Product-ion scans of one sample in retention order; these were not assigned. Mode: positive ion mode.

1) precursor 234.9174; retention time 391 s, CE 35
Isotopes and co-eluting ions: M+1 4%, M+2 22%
136.9402 100

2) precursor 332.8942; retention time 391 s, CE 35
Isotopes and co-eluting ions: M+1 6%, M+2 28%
136.9402 100
234.9177 6

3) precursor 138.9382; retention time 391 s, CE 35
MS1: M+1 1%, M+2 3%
121.0398 100
93.0698 77
94.9296 74
111.0915 58
93.0447 53
123.0916 52
110.0602 49
121.0885 47
83.0604 46
56.9648 43
97.0762 42
80.0836 42

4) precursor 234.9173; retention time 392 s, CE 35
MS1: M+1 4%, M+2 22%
138.9384 100
136.9403 50

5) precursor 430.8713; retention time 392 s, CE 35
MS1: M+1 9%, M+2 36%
136.9402 100
234.9177 50
332.8951 1

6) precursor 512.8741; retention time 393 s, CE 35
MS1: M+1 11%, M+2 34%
136.9402 100
234.9176 44
316.9207 22
218.9435 22
332.8945 4

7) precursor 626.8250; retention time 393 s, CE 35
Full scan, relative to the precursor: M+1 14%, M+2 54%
136.9402 100
234.9175 74
332.8945 54
430.8714 2

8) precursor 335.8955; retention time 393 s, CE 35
138.9384 100
136.9403 27
140.9365 23
238.9255 4
238.9136 4
236.9159 4
182.0814 1
236.9279 1
154.0867 1
96.9275 1

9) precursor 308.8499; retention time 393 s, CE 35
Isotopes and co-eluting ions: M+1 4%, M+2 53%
112.8957 100
136.9402 8

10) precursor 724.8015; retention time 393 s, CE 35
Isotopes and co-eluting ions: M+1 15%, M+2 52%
136.9402 100
332.8946 92
234.9175 78
430.8717 13
528.8488 4

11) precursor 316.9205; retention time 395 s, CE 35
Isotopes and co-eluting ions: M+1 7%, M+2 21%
136.9401 100
137.9435 41
219.9473 5
284.0300 4
251.9004 4
189.8368 4
174.0885 4
121.8595 3

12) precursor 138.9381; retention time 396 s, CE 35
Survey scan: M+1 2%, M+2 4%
94.9295 100
121.0396 76
56.9647 62
123.0919 56
93.0445 49
121.0886 40
83.0603 37
111.8595 37
76.0385 36
117.9982 31
51.9725 31

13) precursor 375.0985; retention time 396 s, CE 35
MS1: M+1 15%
375.0995 100
176.8756 17
178.8739 15
112.8957 10
290.1255 4
369.1830 4
302.3691 3
98.9787 3

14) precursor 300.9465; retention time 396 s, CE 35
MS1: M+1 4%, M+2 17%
136.9403 100
178.2829 17
130.7808 5
62.5167 5
190.6368 5
64.5972 5
178.2954 5
124.8169 4
112.5976 4
179.5389 4
205.8946 4
61.0315 4
179.2550 4
78.5371 4

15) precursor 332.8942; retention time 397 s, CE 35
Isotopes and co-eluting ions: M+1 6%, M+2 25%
136.9401 100
234.9174 6
250.9792 1
176.8753 1

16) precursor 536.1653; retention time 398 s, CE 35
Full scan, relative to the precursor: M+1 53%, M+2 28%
299.0622 100
281.0514 34
503.1088 27
149.0449 26
167.0554 19
415.0374 19
344.9770 19
359.0291 13
73.0467 10
519.1396 10
283.0310 7
91.0572 7
223.0636 6
221.0844 6
536.1660 5
239.0952 5
225.0433 4
297.0830 2
341.0173 2
355.0707 2
241.9278 2
125.0586 2
116.9150 2
112.8956 2
329.8333 1

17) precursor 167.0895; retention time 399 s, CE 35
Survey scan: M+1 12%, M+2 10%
121.0843 100
104.0577 19
79.0542 3
94.0732 3
121.0166 2
92.0576 2
108.0525 2
167.0895 2
144.0325 2
132.0529 1
126.0219 1
107.0857 1
105.0699 1
95.0492 1

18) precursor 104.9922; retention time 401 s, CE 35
58.0652 100
60.0808 35
60.1583 17
76.3403 17
57.5507 14
55.5956 13

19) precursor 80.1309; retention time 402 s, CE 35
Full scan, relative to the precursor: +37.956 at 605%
62.0886 100
60.0744 21
53.0385 11
61.0918 6

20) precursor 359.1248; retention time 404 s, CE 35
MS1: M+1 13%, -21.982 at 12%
359.1249 100
221.0901 3
239.1008 2
112.8955 2
222.0729 2
341.1153 2
170.1994 2

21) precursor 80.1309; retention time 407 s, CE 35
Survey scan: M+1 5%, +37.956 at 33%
62.0886 100
60.0745 23
61.0918 6
58.0699 3

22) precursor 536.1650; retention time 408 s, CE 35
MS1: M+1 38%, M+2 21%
299.0622 100
281.0514 37
503.1084 31
149.0449 28
167.0554 21
415.0374 21
344.9769 19
519.1397 10
359.0291 9
73.0467 9
283.0307 8
536.1661 6
221.0843 6
91.0572 6
239.0956 5
225.0434 5
223.0644 4
170.1004 3
265.0196 2
285.0110 2
476.8690 2
341.0181 2
227.0834 1
114.0736 1
285.3511 1
161.9987 1
72.9818 1
77.0019 1

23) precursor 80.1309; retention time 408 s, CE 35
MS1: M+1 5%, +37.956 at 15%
63.0920 100
62.0886 80
60.0745 27
61.0778 25
54.0338 12
62.0952 10

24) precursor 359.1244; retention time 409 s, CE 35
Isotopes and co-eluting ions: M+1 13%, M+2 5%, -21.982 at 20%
359.1249 100
222.0741 4
341.1141 3
128.9534 2
239.1006 1
88.1033 1
202.0216 1
241.0830 1
175.2136 1
207.1775 1
257.2553 1

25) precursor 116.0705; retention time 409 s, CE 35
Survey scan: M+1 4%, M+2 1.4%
70.0651 100
116.0706 20

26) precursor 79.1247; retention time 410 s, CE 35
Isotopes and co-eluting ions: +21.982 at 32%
79.1246 100
61.0918 77
61.0823 46
62.0981 13
62.0886 12
59.0683 8
60.0745 7
60.0856 4
74.7080 3
62.3628 3
74.0019 3
73.6578 3
68.1061 3
64.9120 3
55.0172 3

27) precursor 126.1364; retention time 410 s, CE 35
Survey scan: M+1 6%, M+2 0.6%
62.0886 100
126.1364 66
61.0918 29
65.0867 14
60.0745 11
58.0699 5
103.1246 2
106.1280 2
60.0857 1
61.8957 1

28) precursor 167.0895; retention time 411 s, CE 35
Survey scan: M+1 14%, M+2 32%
126.1365 100
121.0842 71
104.0575 17
62.0886 8
126.0221 7
61.0918 4
94.0731 3
79.0542 2
132.0526 2
65.0868 1
108.0113 1
95.0492 1
167.0889 1
136.8795 1

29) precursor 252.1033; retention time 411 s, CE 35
205.9879 100
187.9774 98
170.1004 91
145.9668 86
163.9772 44
127.9560 30
210.9934 27
229.0040 25
252.1019 20
223.0752 13
235.0753 10
169.9858 8
128.9639 8
85.9454 6
143.1055 6
168.9827 5
152.0377 4
169.9665 4
70.0651 3
181.9371 3
181.9888 3
92.9337 3

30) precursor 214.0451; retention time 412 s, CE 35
62.9818 100
214.0456 90
74.8823 38
143.8772 27

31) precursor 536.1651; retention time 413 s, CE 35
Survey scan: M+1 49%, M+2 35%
299.0623 100
281.0516 36
149.0450 27
503.1088 24
167.0554 22
415.0376 21
344.9770 20
73.0467 12
359.0293 9
91.0572 9
283.0310 8
519.1397 8
225.0433 6
239.0955 6
536.1663 6
221.0847 5
223.0639 3
169.9856 3
265.0207 2
341.0185 2
322.0777 2
160.0344 2
262.2622 2
120.0312 1
212.8513 1
97.0956 1
231.9543 1
218.2528 1

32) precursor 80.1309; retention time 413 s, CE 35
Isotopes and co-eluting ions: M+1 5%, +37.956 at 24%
62.0887 100
60.0746 23
61.0919 7
58.0700 3
63.0950 1
61.0809 1

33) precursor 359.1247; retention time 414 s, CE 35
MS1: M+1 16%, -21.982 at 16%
359.1251 100
341.1145 4
222.0743 3
171.9818 3
239.1005 2
169.9862 2
221.0892 2
284.1895 2
84.9535 1
122.1425 1
166.0930 1
251.0228 1
341.0137 1
161.2077 1
132.8607 1
148.8175 1
164.9016 1

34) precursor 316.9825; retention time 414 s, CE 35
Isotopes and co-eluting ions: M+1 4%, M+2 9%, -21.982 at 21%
169.9860 100
170.1005 54
214.0455 9
316.9833 2
237.7395 2
111.8904 2
62.9818 1

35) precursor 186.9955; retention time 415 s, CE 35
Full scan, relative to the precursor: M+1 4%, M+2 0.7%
104.9924 100
130.1592 1

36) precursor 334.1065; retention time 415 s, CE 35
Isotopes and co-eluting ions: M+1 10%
170.1006 100
169.9861 34
251.9897 3
252.1042 2
104.9923 1

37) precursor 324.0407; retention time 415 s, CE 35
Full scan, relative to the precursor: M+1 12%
160.0347 100
283.0709 2
242.0385 2

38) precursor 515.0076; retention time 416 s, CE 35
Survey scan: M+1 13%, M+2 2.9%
268.9993 100
186.9959 67
104.9925 64
351.0024 4
433.0057 3

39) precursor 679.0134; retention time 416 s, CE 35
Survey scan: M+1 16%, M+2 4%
268.9995 100
186.9960 75
433.0061 50
104.9926 49
351.0027 13
515.0091 10

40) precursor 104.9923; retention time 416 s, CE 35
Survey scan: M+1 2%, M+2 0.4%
64.0157 100
104.9923 18
81.9307 10
56.0476 9

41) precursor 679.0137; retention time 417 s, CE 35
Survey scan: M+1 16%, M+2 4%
268.9988 100
186.9957 81
104.9924 64
270.0022 53
434.0085 46
433.0050 32
187.9991 25
516.0113 11
351.0019 11
352.0053 9
105.9957 8
515.0082 5

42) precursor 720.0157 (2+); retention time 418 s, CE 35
268.9992 100
186.9958 52
433.0056 39
515.0088 35
597.0119 8
351.0023 8
679.0150 5
270.0021 5
516.0121 4
434.0089 3
761.0179 2
187.9991 2
598.0154 1

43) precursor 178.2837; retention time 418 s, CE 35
136.0618 100
89.0426 28

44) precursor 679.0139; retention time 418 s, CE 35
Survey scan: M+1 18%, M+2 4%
268.9991 100
186.9958 97
104.9924 79
271.0035 50
435.0103 48
270.0025 30
433.0055 26
189.0001 23
187.9992 16
434.0090 15
517.0134 11
353.0070 10
351.0022 9
106.9966 8
105.9958 7
352.0058 4
515.0088 3
516.0123 3

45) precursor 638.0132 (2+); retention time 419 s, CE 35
268.9990 100
186.9957 58
433.0053 30
515.0085 24
351.0021 7
270.0023 5
597.0117 3
434.0086 3
516.0123 3
178.2856 3
187.9991 2
679.0142 1

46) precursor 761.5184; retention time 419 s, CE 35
268.9992 100
186.9958 71
433.0056 51
104.9924 37
515.0087 22
351.0023 10
270.0023 7
434.0090 6
516.0121 3
187.9991 3

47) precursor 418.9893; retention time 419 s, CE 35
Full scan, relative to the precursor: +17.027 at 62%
104.9924 100
186.9958 67
268.9990 24
254.9834 19
172.9800 13
90.9767 8

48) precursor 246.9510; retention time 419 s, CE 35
82.9448 100
104.9923 68
186.9957 3
80.9478 2
164.0071 2
60.8871 2
84.9429 1
61.9557 1

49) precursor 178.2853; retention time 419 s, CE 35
136.0620 100
110.0331 37
137.0709 34

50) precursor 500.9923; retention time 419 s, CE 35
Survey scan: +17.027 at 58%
268.9989 100
104.9924 98
186.9957 87
254.9832 47
172.9799 10
90.9767 5
351.0020 2
418.9898 2
336.9865 2

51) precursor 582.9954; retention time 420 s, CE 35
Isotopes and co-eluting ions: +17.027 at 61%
268.9990 100
186.9957 89
104.9924 86
254.9832 31
418.9897 13
433.0052 10
172.9799 9
351.0021 6
90.9767 3
336.9867 3
500.9918 1

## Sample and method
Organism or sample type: Homo sapiens
Acquired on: Thermo Orbitrap Fusion Lumos Tribrid
Study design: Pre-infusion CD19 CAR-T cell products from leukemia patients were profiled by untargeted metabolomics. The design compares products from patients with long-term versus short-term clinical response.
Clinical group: leukemia
Material: pre-infusion CD19 CAR-T cells
Method: HILIC positive mode
Run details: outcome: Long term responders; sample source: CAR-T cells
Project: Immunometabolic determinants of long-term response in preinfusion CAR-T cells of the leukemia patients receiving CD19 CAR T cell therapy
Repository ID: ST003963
